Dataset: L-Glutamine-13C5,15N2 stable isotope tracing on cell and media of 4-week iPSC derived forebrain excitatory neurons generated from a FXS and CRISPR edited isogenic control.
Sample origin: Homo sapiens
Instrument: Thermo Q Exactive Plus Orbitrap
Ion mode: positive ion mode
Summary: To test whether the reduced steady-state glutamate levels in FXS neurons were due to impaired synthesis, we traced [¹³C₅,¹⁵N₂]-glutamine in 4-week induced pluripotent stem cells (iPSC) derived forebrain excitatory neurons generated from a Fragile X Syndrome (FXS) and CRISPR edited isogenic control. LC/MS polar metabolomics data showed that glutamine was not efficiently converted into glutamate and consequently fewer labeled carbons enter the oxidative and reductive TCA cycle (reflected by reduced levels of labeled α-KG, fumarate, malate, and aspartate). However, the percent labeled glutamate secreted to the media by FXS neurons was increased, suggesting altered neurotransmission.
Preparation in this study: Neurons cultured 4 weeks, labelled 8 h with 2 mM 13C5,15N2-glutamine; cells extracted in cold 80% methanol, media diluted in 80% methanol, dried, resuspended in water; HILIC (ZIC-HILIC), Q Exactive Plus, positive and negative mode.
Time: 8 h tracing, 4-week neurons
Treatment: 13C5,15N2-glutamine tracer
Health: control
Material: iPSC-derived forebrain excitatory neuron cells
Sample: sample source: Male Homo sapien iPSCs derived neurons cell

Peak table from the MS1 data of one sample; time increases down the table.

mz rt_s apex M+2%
383.217 945 6.2e4 -
429.279 945 5.1e4 -
398.265 945 4.7e4 -
135.117 945 4.6e4 -
75.064 945 3.3e4 -
126.075 946 5.2e4 -
112.062 946 5.0e4 -
219.983 948 6.5e4 -
239.106 948 5.0e4 -
176.092 948 4.5e4 -
241.180 949 5.9e4 -
284.206 949 4.4e4 -
272.185 951 5.7e4 -
195.138 951 5.3e4 -
186.944 952 4.5e5 -
389.345 952 5.1e4 -
191.093 952 4.8e4 -
212.033 952 4.7e4 -
120.973 953 2.6e5 -
132.150 953 6.0e4 -
188.092 953 5.5e4 -
218.955 953 4.6e4 -
114.105 953 4.2e4 -
101.035 955 5.2e4 -
273.960 955 5.0e4 -
140.959 955 4.7e4 -
260.912 955 4.6e4 -
378.875 955 4.1e4 -
296.926 956 1.3e5 -
197.092 956 4.8e4 -
96.958 956 4.5e4 -
229.236 956 3.5e4 -
116.082 958 7.1e4 -
170.081 958 4.5e4 -
164.082 959 7.9e4 -
112.059 959 4.2e4 -
183.113 961 5.4e4 -
177.113 961 4.8e4 -
185.129 961 3.7e4 -
136.950 962 1.1e5 -
242.914 964 5.3e4 -
123.117 964 4.5e4 -
284.927 965 5.6e4 -
180.138 965 4.0e4 -
460.823 966 3.7e4 -
234.149 968 4.7e4 -
230.175 968 4.3e4 -
185.184 969 5.4e4 -
195.113 969 4.7e4 -
217.191 969 4.4e4 -
182.024 971 7.3e4 -
155.093 971 5.4e4 -
181.122 971 4.5e4 -
141.077 971 4.2e4 -
358.233 972 5.8e4 -
286.310 972 5.8e4 -
162.113 972 5.6e4 -
221.074 972 5.1e4 -
212.106 972 4.2e4 -
127.087 974 8.1e5 -
200.165 974 6.7e4 -
184.889 974 5.4e4 -
150.077 974 4.8e4 -
228.934 975 4.3e4 -
114.104 975 3.6e4 -
144.928 977 5.4e5 -
266.929 977 6.3e4 -
127.123 977 6.2e4 -
362.898 977 5.5e4 -
227.937 977 5.4e4 -
400.857 977 4.9e4 -
112.040 977 4.6e4 -
110.097 977 4.3e4 -
322.879 977 4.1e4 -
141.091 978 5.1e4 -
105.103 978 4.8e4 -
258.243 978 4.3e4 -
224.881 981 5.3e4 -
202.922 982 2.4e5 -
250.892 982 1.6e5 -
184.920 982 7.2e4 -
160.965 982 6.9e4 -
79.042 982 4.1e4 -
